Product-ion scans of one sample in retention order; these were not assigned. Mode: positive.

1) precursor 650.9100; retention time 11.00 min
{"peak_mz": [87.047, 113.122, 131.116, 264.240, 309.035, 370.197, 420.322, 426.146, 428.168, 433.312, 481.471, 505.364, 510.459, 526.438, 547.091, 567.181, 577.857, 650.909],
 "int": [123, 99, 128, 65, 110, 65, 65, 55, 94, 107, 86, 63, 63, 57, 63, 131, 60, 1000]}

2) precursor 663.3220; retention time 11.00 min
{"peak_mz": [180.113, 379.190, 414.252, 571.312, 661.164],
 "int": [1000, 878, 927, 878, 878]}

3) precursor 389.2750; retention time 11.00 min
{"peak_mz": [71.087, 79.055, 91.056, 93.068, 109.102, 117.069, 122.101, 149.137, 157.104, 163.152, 192.145, 264.056, 274.214, 279.167, 309.199, 315.217, 348.976, 349.227],
 "int": [307, 339, 726, 307, 452, 323, 355, 468, 403, 339, 468, 629, 323, 387, 807, 387, 710, 1000]}

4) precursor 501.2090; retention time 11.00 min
{"peak_mz": [80.959, 117.097, 223.137, 225.082, 235.063, 273.169, 295.171, 297.212, 302.138, 313.274, 349.225, 379.162, 379.186, 420.367, 443.325, 456.323, 460.272, 483.432],
 "int": [296, 163, 229, 199, 145, 248, 386, 217, 169, 145, 229, 1000, 199, 151, 242, 145, 278, 199]}

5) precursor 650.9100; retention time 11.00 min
{"peak_mz": [131.076, 140.079, 164.076, 310.280, 311.203, 341.171, 344.081, 351.294, 354.179, 368.961, 378.898, 394.243, 414.192, 426.255, 509.463, 563.466, 571.391, 650.919],
 "int": [41, 28, 24, 43, 24, 24, 30, 39, 43, 26, 25, 33, 41, 25, 39, 39, 39, 1000]}

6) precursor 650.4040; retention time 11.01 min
{"peak_mz": [150.067, 184.074, 225.189, 247.071, 250.188, 265.174, 268.128, 316.134, 357.178, 364.300, 383.314, 419.325, 437.772, 568.235, 590.410, 610.142, 643.808, 650.410],
 "int": [64, 49, 42, 42, 61, 49, 64, 44, 71, 42, 69, 54, 59, 46, 42, 42, 49, 1000]}

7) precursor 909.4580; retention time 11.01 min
{"peak_mz": [466.221, 467.216, 467.231, 909.459],
 "int": [1000, 72, 151, 174]}

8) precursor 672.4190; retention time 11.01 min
{"peak_mz": [108.086, 133.096, 215.106, 246.098, 319.220, 489.199, 489.212, 506.463, 512.308, 517.424, 556.956, 565.548, 611.284, 629.814, 637.518, 640.319, 649.358, 651.851],
 "int": [493, 1000, 411, 370, 425, 603, 521, 918, 452, 356, 384, 438, 370, 534, 356, 370, 466, 521]}

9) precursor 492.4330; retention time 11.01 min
{"peak_mz": [97.103, 131.086, 169.105, 175.146, 323.113, 333.143, 367.177, 367.989, 375.287, 385.189, 396.300, 411.385, 424.241, 425.227, 432.321, 434.367, 451.201, 465.025],
 "int": [384, 308, 516, 374, 319, 363, 395, 571, 286, 835, 1000, 714, 901, 309, 461, 308, 560, 384]}

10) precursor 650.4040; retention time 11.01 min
{"peak_mz": [91.055, 133.081, 137.133, 155.118, 184.079, 253.138, 367.983, 422.345, 431.371, 457.288, 545.432, 558.831, 588.295, 590.348, 605.229, 627.781, 630.763, 633.524],
 "int": [674, 628, 558, 605, 628, 837, 674, 605, 1000, 535, 674, 884, 558, 651, 953, 674, 558, 674]}

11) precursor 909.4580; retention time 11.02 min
{"peak_mz": [466.222, 467.223, 909.459],
 "int": [1000, 156, 268]}

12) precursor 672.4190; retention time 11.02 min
{"peak_mz": [201.110, 213.126, 242.156, 265.167, 296.197, 329.160, 387.241, 430.348, 436.931, 458.163, 462.765, 466.223, 471.229, 538.631, 570.159, 589.148, 632.009, 650.898],
 "int": [524, 833, 476, 500, 476, 1000, 476, 476, 595, 786, 619, 524, 619, 786, 595, 619, 595, 929]}

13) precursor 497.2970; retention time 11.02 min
{"peak_mz": [133.089, 133.098, 185.130, 210.155, 256.258, 269.251, 274.966, 283.275, 295.174, 376.319, 391.215, 416.215, 416.234, 418.266, 440.255, 455.842, 457.218, 457.313],
 "int": [152, 186, 228, 186, 165, 228, 207, 511, 172, 172, 172, 593, 407, 324, 165, 186, 1000, 172]}

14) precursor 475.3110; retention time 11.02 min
{"peak_mz": [184.076, 308.130, 431.391, 435.220, 457.273, 457.315, 457.335, 457.372, 458.337, 475.307],
 "int": [39, 27, 27, 39, 27, 151, 649, 35, 264, 1000]}

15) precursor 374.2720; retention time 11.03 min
{"peak_mz": [73.047, 134.110, 184.080, 224.210, 251.971, 252.969, 264.001, 267.000, 267.993, 268.006, 268.996, 269.011, 270.989, 282.060, 283.060, 298.225, 356.068, 356.086],
 "int": [220, 118, 281, 102, 127, 69, 83, 656, 537, 1000, 938, 242, 85, 96, 72, 80, 190, 85]}

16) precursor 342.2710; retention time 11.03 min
{"peak_mz": [57.076, 72.044, 100.036, 100.043, 145.101, 198.044, 218.938, 227.074, 239.129, 264.090, 282.233, 284.357, 301.081, 302.064, 324.273, 324.296, 325.712, 342.273],
 "int": [376, 376, 199, 480, 220, 183, 459, 266, 193, 183, 349, 193, 872, 183, 220, 1000, 257, 193]}

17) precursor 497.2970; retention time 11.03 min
{"peak_mz": [83.085, 89.067, 144.987, 194.119, 256.259, 256.271, 256.894, 269.259, 282.184, 284.109, 284.302, 295.324, 352.127, 358.050, 416.220, 457.219, 457.237, 461.365],
 "int": [142, 493, 155, 257, 811, 460, 196, 209, 277, 257, 284, 324, 176, 162, 1000, 391, 210, 277]}

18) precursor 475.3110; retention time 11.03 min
{"peak_mz": [435.233, 457.331, 458.327, 458.344, 458.361, 475.307],
 "int": [47, 688, 42, 28, 44, 1000]}

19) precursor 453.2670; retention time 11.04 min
{"peak_mz": [100.112, 123.124, 133.088, 136.050, 187.076, 194.125, 197.096, 273.985, 281.156, 301.044, 301.135, 371.156, 394.346, 396.217, 413.200, 413.247, 418.328, 423.216],
 "int": [420, 580, 638, 667, 420, 377, 928, 362, 449, 348, 377, 391, 609, 695, 1000, 928, 551, 420]}

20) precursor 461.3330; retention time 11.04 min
{"peak_mz": [176.125, 234.081, 243.138, 250.190, 259.188, 321.164, 324.286, 324.305, 334.262, 339.220, 379.169, 379.227, 421.241, 421.268, 422.221, 422.240, 439.261, 443.370],
 "int": [406, 217, 217, 245, 226, 415, 1000, 283, 887, 226, 387, 264, 264, 774, 755, 934, 453, 349]}

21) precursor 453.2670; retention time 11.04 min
{"peak_mz": [59.045, 109.065, 111.117, 136.051, 140.161, 157.065, 184.214, 196.133, 268.098, 285.078, 291.174, 316.700, 342.971, 371.007, 376.690, 402.365, 413.220, 444.790],
 "int": [469, 531, 490, 551, 490, 429, 571, 939, 673, 1000, 714, 551, 449, 449, 490, 429, 429, 694]}

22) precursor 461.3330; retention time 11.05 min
{"peak_mz": [97.065, 115.043, 136.123, 209.122, 324.287, 345.283, 359.216, 371.253, 380.250, 385.220, 387.343, 404.259, 421.228, 421.249, 421.270, 422.225, 422.241, 443.359],
 "int": [213, 204, 409, 204, 728, 213, 204, 391, 258, 213, 275, 337, 213, 435, 222, 785, 1000, 346]}

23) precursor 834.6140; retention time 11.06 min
{"peak_mz": [133.087, 141.168, 177.114, 177.123, 271.260, 315.293, 608.315, 613.391, 662.972, 689.309, 746.914, 752.946, 767.508, 817.589, 817.618, 818.592, 825.891, 834.618],
 "int": [125, 119, 78, 75, 80, 78, 71, 69, 65, 140, 65, 136, 78, 217, 99, 228, 106, 1000]}

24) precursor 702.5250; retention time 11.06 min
{"peak_mz": [84.089, 89.060, 97.106, 113.134, 133.088, 177.111, 221.137, 227.242, 249.173, 271.263, 271.274, 337.232, 503.305, 533.286, 630.685, 685.509, 686.508, 702.529],
 "int": [63, 277, 61, 89, 1000, 527, 202, 68, 70, 172, 117, 61, 167, 71, 92, 87, 68, 414]}

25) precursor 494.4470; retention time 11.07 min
{"peak_mz": [144.082, 177.055],
 "int": [889, 1000]}

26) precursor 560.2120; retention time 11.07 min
{"peak_mz": [133.091, 156.033, 251.986, 252.986, 264.004, 265.998, 278.008, 280.021, 336.206, 393.339, 414.182, 443.421, 447.278, 459.332, 461.185, 478.169, 478.188, 479.189],
 "int": [284, 165, 997, 293, 238, 788, 151, 660, 151, 142, 174, 220, 197, 600, 344, 854, 1000, 312]}

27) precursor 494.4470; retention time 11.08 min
{"peak_mz": [114.053, 117.095, 118.097, 173.078, 370.247, 478.410, 487.344],
 "int": [607, 491, 455, 1000, 705, 438, 509]}

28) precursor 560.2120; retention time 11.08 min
{"peak_mz": [89.067, 95.097, 150.039, 203.155, 237.115, 249.966, 251.989, 265.998, 266.006, 279.199, 280.022, 336.068, 478.177, 479.169, 479.194, 479.211, 503.382, 524.403],
 "int": [116, 119, 153, 119, 102, 94, 368, 708, 327, 121, 94, 97, 1000, 119, 161, 345, 109, 99]}

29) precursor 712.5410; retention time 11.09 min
{"peak_mz": [135.085, 155.119, 234.190, 431.168, 471.994, 518.333, 539.428, 543.342, 554.135, 567.307, 626.061, 628.118, 629.250, 629.298, 660.391, 694.464, 695.457, 696.414],
 "int": [316, 526, 544, 403, 368, 421, 386, 544, 333, 439, 351, 333, 754, 333, 368, 1000, 333, 439]}

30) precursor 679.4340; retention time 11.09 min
{"peak_mz": [184.079, 237.129, 275.166, 301.281, 313.269, 393.165, 421.150, 469.355, 529.395, 539.435, 572.903, 573.110, 581.469, 599.144, 639.385, 642.424, 663.443, 679.433],
 "int": [62, 81, 88, 60, 58, 69, 88, 58, 88, 131, 76, 71, 60, 76, 58, 106, 53, 1000]}

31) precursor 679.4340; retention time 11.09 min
{"peak_mz": [101.051, 139.918, 184.073, 274.181, 281.114, 296.262, 306.117, 342.226, 386.178, 400.250, 428.234, 542.076, 561.099, 580.440, 599.404, 628.323, 635.258, 641.447],
 "int": [371, 389, 389, 444, 463, 759, 482, 519, 500, 444, 574, 1000, 389, 686, 556, 389, 1000, 630]}

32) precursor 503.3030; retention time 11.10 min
{"peak_mz": [83.087, 175.149, 192.143, 233.077, 243.102, 298.099, 342.280, 367.167, 376.313, 398.732, 415.316, 422.156, 443.333, 447.332, 460.187, 462.439, 463.259, 503.304],
 "int": [189, 222, 229, 195, 242, 195, 175, 256, 229, 175, 175, 175, 324, 189, 269, 222, 276, 1000]}

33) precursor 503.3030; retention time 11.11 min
{"peak_mz": [100.119, 135.121, 164.007, 174.072, 177.023, 204.088, 235.131, 292.226, 315.240, 380.163, 380.177, 380.260, 397.818, 415.346, 421.159, 459.348, 460.176, 503.308],
 "int": [186, 126, 126, 151, 151, 146, 136, 206, 131, 165, 156, 322, 126, 136, 151, 146, 226, 1000]}

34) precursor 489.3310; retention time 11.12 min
{"peak_mz": [161.133, 227.131, 236.143, 264.991, 291.232, 367.191, 401.334, 402.344, 422.232, 422.256, 427.369, 432.276, 445.210, 445.225, 446.205, 471.352, 472.346, 489.325],
 "int": [112, 118, 115, 137, 109, 273, 301, 173, 1000, 105, 179, 109, 109, 287, 115, 176, 175, 301]}

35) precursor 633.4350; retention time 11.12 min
{"peak_mz": [129.092, 191.144, 214.141, 269.883, 277.225, 337.080, 358.129, 372.951, 383.308, 412.263, 433.336, 437.291, 449.317, 478.147, 510.175, 515.476, 615.441, 616.366],
 "int": [422, 375, 375, 531, 469, 563, 453, 391, 719, 1000, 594, 406, 375, 375, 391, 453, 422, 391]}

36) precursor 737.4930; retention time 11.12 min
{"peak_mz": [151.148, 196.953, 281.116, 324.326, 385.176, 433.308, 451.310, 480.265, 505.228, 622.097, 623.005, 644.927, 669.419, 676.729, 677.465, 677.853, 702.534, 732.872],
 "int": [250, 225, 387, 287, 250, 263, 250, 237, 400, 250, 487, 312, 575, 1000, 312, 412, 250, 412]}

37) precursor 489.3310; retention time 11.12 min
{"peak_mz": [133.104, 145.107, 149.101, 240.891, 265.129, 359.227, 389.770, 401.355, 409.199, 422.231, 422.245, 427.346, 445.215, 447.234, 453.309, 471.346, 472.346, 489.335],
 "int": [229, 170, 146, 209, 114, 225, 130, 130, 225, 243, 507, 260, 539, 142, 312, 580, 150, 1000]}

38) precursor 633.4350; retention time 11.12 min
{"peak_mz": [187.124, 187.196, 265.090, 279.143, 301.070, 320.183, 339.360, 365.142, 374.223, 404.320, 450.330, 489.369, 501.973, 529.428, 592.156, 598.514, 609.555, 633.431],
 "int": [198, 198, 217, 357, 166, 166, 210, 179, 217, 236, 185, 159, 249, 236, 217, 191, 166, 1000]}

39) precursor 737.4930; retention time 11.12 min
{"peak_mz": [101.073, 112.116, 174.992, 184.075, 188.158, 216.038, 238.185, 261.128, 322.193, 383.253, 413.302, 416.216, 456.223, 559.839, 606.365, 607.439, 680.084, 737.500],
 "int": [37, 32, 34, 32, 37, 32, 49, 34, 49, 32, 59, 51, 33, 50, 37, 45, 40, 1000]}

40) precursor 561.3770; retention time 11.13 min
{"peak_mz": [215.115, 225.139, 228.068, 281.178, 316.290, 385.181, 412.184, 427.327, 456.218, 464.500, 465.232, 479.193, 481.187, 499.394, 499.426, 503.368, 504.184, 561.374],
 "int": [170, 196, 496, 157, 229, 261, 483, 620, 163, 157, 157, 346, 183, 222, 235, 176, 157, 1000]}

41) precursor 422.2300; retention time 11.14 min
{"peak_mz": [242.279, 242.287, 324.292, 325.286, 325.301],
 "int": [52, 137, 1000, 46, 195]}

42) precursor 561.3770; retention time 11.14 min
{"peak_mz": [191.124, 198.205, 233.074, 266.998, 267.999, 268.009, 276.216, 282.007, 291.245, 337.222, 391.201, 439.528, 440.169, 474.281, 475.352, 525.356, 539.863, 561.385],
 "int": [96, 106, 96, 109, 102, 134, 155, 135, 175, 99, 99, 109, 112, 129, 139, 102, 116, 1000]}

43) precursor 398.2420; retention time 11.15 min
{"peak_mz": [84.081, 86.098, 95.091, 98.094, 98.099, 98.106, 131.051, 135.044, 155.092, 157.064, 161.061, 171.121, 185.063, 217.112, 276.230, 276.242, 313.174, 314.184],
 "int": [94, 440, 89, 78, 97, 55, 112, 1000, 122, 94, 87, 74, 72, 55, 57, 70, 141, 62]}

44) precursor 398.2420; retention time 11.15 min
{"peak_mz": [84.080, 84.085, 86.097, 98.098, 112.078, 131.050, 135.044, 140.110, 161.064, 185.135, 276.230, 313.183, 353.318],
 "int": [53, 52, 257, 200, 232, 44, 1000, 45, 69, 56, 76, 182, 42]}

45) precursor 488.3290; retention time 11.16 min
{"peak_mz": [229.128, 282.278, 289.135, 295.179, 313.258, 341.273, 359.327, 365.161, 422.134, 427.356, 431.435, 443.358, 444.216, 445.328, 447.318, 447.342, 447.368, 471.346],
 "int": [247, 267, 218, 257, 525, 237, 425, 277, 267, 356, 247, 218, 554, 267, 218, 247, 673, 1000]}

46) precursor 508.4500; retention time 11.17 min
{"peak_mz": [101.061, 121.103, 128.071, 167.084, 184.094, 210.148, 223.121, 228.144, 314.283, 353.210, 357.666, 365.197, 385.169, 397.791, 423.251, 426.397, 499.851, 508.449],
 "int": [286, 297, 1000, 747, 737, 747, 528, 385, 275, 407, 956, 440, 451, 319, 747, 638, 330, 408]}

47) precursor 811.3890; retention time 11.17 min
{"peak_mz": [133.095, 140.065, 195.149, 318.961, 319.778, 480.279, 536.024, 612.621, 642.226, 663.537, 751.393, 752.389, 753.391, 770.363, 771.360, 789.490, 793.676, 811.389],
 "int": [34, 32, 49, 32, 29, 48, 31, 66, 31, 29, 90, 60, 63, 31, 45, 48, 48, 1000]}

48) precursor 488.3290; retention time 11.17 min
{"peak_mz": [135.000, 235.141, 265.162, 278.099, 288.077, 317.202, 377.445, 385.318, 401.344, 406.399, 422.245, 427.370, 444.212, 452.319, 462.240, 470.325, 471.344, 486.379],
 "int": [340, 352, 364, 481, 716, 387, 716, 493, 681, 423, 575, 1000, 739, 364, 446, 399, 939, 469]}

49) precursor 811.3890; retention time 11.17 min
{"peak_mz": [263.217, 297.993, 343.173, 366.881, 375.273, 453.366, 475.309, 492.713, 502.108, 502.991, 517.325, 559.484, 603.641, 617.621, 622.060, 734.789, 740.828, 811.395],
 "int": [26, 54, 19, 17, 32, 25, 19, 17, 24, 18, 28, 20, 19, 35, 41, 20, 20, 1000]}

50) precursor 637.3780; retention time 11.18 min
{"peak_mz": [79.022, 87.083, 121.104, 233.119, 319.039, 323.267, 333.201, 394.041, 435.169, 449.303, 450.289, 493.202, 533.366, 558.898, 563.360, 602.487, 616.309, 620.556],
 "int": [854, 927, 903, 634, 586, 732, 707, 561, 537, 1000, 512, 512, 537, 561, 586, 537, 561, 634]}

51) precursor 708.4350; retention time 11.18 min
{"peak_mz": [137.104, 184.069, 199.102, 301.073, 367.284, 401.158, 413.253, 425.350, 436.250, 460.808, 474.258, 492.295, 509.276, 536.941, 542.687, 609.330, 639.513, 691.477],
 "int": [345, 345, 362, 621, 345, 414, 604, 466, 414, 397, 1000, 379, 414, 345, 397, 379, 569, 379]}

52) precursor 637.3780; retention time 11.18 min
{"peak_mz": [251.181, 280.145, 311.159, 354.404, 356.147, 417.221, 420.238, 443.131, 449.289, 451.287, 453.179, 465.786, 491.806, 495.284, 496.412, 559.247, 574.140, 619.347],
 "int": [904, 519, 577, 462, 519, 1000, 481, 462, 711, 462, 500, 462, 635, 673, 462, 577, 577, 481]}

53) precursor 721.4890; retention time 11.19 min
{"peak_mz": [95.039, 106.971, 184.073, 210.119, 293.185, 321.994, 324.226, 334.203, 351.251, 441.050, 549.054, 630.692, 640.940, 641.452, 659.469, 682.454, 704.950, 707.960],
 "int": [481, 384, 384, 500, 596, 750, 481, 634, 1000, 634, 577, 730, 384, 404, 461, 404, 461, 577]}

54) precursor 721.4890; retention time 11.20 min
{"peak_mz": [317.203, 391.325, 436.153, 437.040, 441.091, 492.442, 495.389, 503.797, 534.421, 579.373, 594.710, 595.407, 600.232, 624.899, 637.393, 639.975, 669.508, 676.907],
 "int": [1000, 722, 463, 444, 519, 463, 778, 519, 500, 481, 444, 463, 407, 389, 389, 667, 629, 500]}

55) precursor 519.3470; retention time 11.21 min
{"peak_mz": [110.111, 117.098, 204.053, 219.148, 233.233, 247.169, 318.257, 319.240, 325.045, 331.271, 380.673, 381.004, 395.134, 397.134, 428.320, 437.061, 478.288, 519.345],
 "int": [58, 67, 206, 60, 64, 71, 69, 77, 163, 71, 86, 120, 92, 1000, 71, 152, 58, 215]}

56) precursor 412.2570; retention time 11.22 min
{"peak_mz": [131.049, 135.044, 136.048, 161.062, 175.077, 339.199],
 "int": [85, 1000, 55, 130, 52, 113]}

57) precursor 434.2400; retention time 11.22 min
{"peak_mz": [109.107, 111.035, 171.139, 225.140, 268.211, 283.192, 326.968, 332.080, 336.294, 373.242, 387.182, 389.217, 393.193, 393.220, 395.224, 416.331, 417.302, 417.348],
 "int": [551, 178, 186, 178, 178, 178, 203, 254, 203, 178, 254, 364, 186, 1000, 186, 178, 423, 212]}

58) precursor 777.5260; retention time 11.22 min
{"peak_mz": [132.076, 199.060, 285.240, 355.029, 379.189, 393.188, 435.227, 493.360, 503.339, 545.382, 589.472, 666.459, 695.944, 697.456, 731.290, 759.517, 760.393, 777.531],
 "int": [30, 17, 19, 25, 42, 18, 14, 14, 15, 15, 14, 30, 17, 19, 23, 15, 17, 1000]}

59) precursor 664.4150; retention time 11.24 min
{"peak_mz": [264.247, 288.198, 295.232, 346.982, 367.729, 389.202, 402.159, 523.452, 523.480, 524.484, 549.571, 596.013, 602.342, 603.469, 619.991, 620.477, 624.161, 664.423],
 "int": [73, 244, 64, 125, 64, 85, 91, 65, 352, 94, 73, 79, 61, 79, 116, 64, 76, 1000]}

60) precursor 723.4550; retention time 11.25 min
{"peak_mz": [221.105, 228.166, 292.181, 371.172, 373.149, 385.178, 418.314, 451.204, 452.255, 463.180, 478.494, 492.248, 539.837, 593.326, 597.354, 614.953, 706.546, 723.455],
 "int": [125, 116, 74, 65, 74, 89, 71, 146, 217, 65, 122, 104, 65, 77, 89, 86, 134, 1000]}

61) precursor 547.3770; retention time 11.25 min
{"peak_mz": [117.075, 133.083, 188.156, 268.108, 317.282, 359.095, 385.191, 428.241, 435.116, 442.385, 445.208, 459.387, 487.321, 487.344, 491.909, 501.414, 504.411, 507.317],
 "int": [673, 551, 572, 612, 510, 775, 633, 572, 939, 510, 592, 1000, 735, 592, 572, 694, 612, 816]}

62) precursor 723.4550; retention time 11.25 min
{"peak_mz": [291.253, 293.241, 323.152, 399.294, 510.202, 512.824, 539.156, 547.461, 553.356, 566.073, 566.475, 598.694, 602.553, 626.529, 628.679, 694.442, 707.857, 723.455],
 "int": [29, 31, 34, 36, 31, 37, 44, 44, 68, 39, 33, 41, 34, 34, 65, 31, 42, 1000]}

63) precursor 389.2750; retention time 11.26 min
{"peak_mz": [122.094, 134.044, 147.112, 151.069, 153.005, 159.080, 165.025, 205.088, 293.230, 309.265, 349.264, 350.264, 371.307],
 "int": [649, 676, 486, 540, 540, 513, 649, 1000, 622, 649, 486, 649, 891]}

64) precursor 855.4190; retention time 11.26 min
{"peak_mz": [239.114, 280.230, 327.225, 414.148, 427.299, 488.215, 494.245, 505.182, 544.238, 544.774, 605.790, 652.129, 657.363, 795.153, 795.424, 803.949, 806.548, 837.885],
 "int": [923, 692, 731, 692, 769, 846, 692, 731, 731, 692, 923, 961, 807, 769, 731, 1000, 769, 807]}

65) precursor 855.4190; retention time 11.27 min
{"peak_mz": [184.083, 348.181, 410.230, 432.830, 583.127, 680.147, 738.490, 743.122, 746.903, 750.956, 760.818, 772.549, 793.425, 795.416, 824.508, 833.765, 835.416, 855.413],
 "int": [49, 25, 30, 30, 26, 26, 31, 26, 27, 34, 26, 33, 30, 27, 27, 46, 45, 1000]}

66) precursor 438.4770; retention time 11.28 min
{"peak_mz": [97.093, 133.082, 144.986, 158.964, 183.139, 246.126, 248.078, 261.115, 279.172, 337.241, 341.204, 356.137, 357.163, 392.315, 399.218, 399.276, 403.289, 403.346],
 "int": [308, 600, 308, 415, 323, 1000, 354, 600, 523, 492, 323, 339, 446, 339, 339, 985, 446, 339]}

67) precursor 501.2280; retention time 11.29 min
{"peak_mz": [125.106, 201.047, 251.117, 259.007, 282.272, 283.223, 310.215, 317.286, 323.279, 335.249, 349.179, 361.174, 379.164, 385.190, 420.242, 452.679, 456.135, 481.260],
 "int": [491, 562, 491, 474, 474, 491, 404, 421, 649, 737, 439, 421, 1000, 439, 632, 404, 491, 702]}

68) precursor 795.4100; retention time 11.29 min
{"peak_mz": [403.116, 478.147, 533.744, 570.385, 622.428, 629.908, 634.057, 639.483, 642.419, 681.059, 705.708, 716.538, 723.327, 733.491, 737.385, 763.871, 769.495, 795.420],
 "int": [58, 60, 96, 96, 58, 83, 70, 63, 60, 65, 70, 63, 103, 60, 75, 60, 70, 1000]}

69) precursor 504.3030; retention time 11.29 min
{"peak_mz": [83.086, 91.064, 110.096, 128.081, 135.114, 173.132, 283.266, 289.166, 373.311, 375.332, 391.300, 415.254, 417.368, 422.780, 423.209, 463.294, 469.344, 486.401],
 "int": [1000, 600, 437, 527, 637, 418, 673, 782, 509, 418, 709, 418, 437, 546, 418, 564, 455, 527]}

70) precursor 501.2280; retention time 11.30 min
{"peak_mz": [89.059, 114.100, 126.976, 133.091, 144.080, 169.120, 184.077, 188.104, 238.129, 275.090, 379.798, 381.309, 385.179, 420.252, 461.273, 483.325, 484.412, 501.228],
 "int": [360, 422, 406, 416, 1000, 578, 328, 375, 735, 516, 328, 562, 391, 406, 516, 438, 406, 672]}

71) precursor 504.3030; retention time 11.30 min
{"peak_mz": [125.045, 151.116, 151.148, 175.136, 181.081, 191.186, 204.023, 208.166, 319.233, 391.314, 423.257, 431.325, 433.244, 447.291, 457.286, 459.232, 463.327, 473.295],
 "int": [465, 535, 651, 558, 698, 674, 465, 558, 488, 838, 1000, 721, 582, 628, 558, 488, 488, 512]}

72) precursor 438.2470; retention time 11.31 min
{"peak_mz": [89.060, 133.089, 151.094, 151.150, 154.131, 161.131, 173.000, 174.136, 190.089, 298.672, 309.022, 315.161, 351.015, 357.154, 397.281, 398.181, 402.334, 432.233],
 "int": [400, 660, 440, 540, 740, 420, 480, 800, 520, 480, 440, 660, 420, 560, 500, 600, 1000, 480]}

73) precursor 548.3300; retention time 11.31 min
{"peak_mz": [123.112, 123.125, 189.116, 193.088, 213.200, 325.205, 335.260, 370.851, 375.279, 379.191, 408.313, 420.228, 423.400, 435.322, 467.196, 476.265, 486.396, 487.402],
 "int": [390, 525, 441, 508, 356, 373, 830, 424, 373, 424, 441, 492, 1000, 407, 458, 525, 661, 424]}

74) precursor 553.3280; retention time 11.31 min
{"peak_mz": [87.049, 132.990, 149.026, 161.029, 207.213, 283.275, 309.291, 386.177, 417.169, 422.369, 430.257, 469.815, 480.355, 482.316, 494.405, 495.250, 495.310, 523.241],
 "int": [1000, 345, 310, 414, 632, 448, 701, 310, 345, 287, 287, 333, 391, 287, 287, 276, 391, 299]}

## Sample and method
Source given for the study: cover crops
Preparation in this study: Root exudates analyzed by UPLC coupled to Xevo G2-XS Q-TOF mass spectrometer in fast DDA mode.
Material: root exudate
Title: CoverCrop RootExudates LCMS/MS DDA
Tags: cover crops
Accession: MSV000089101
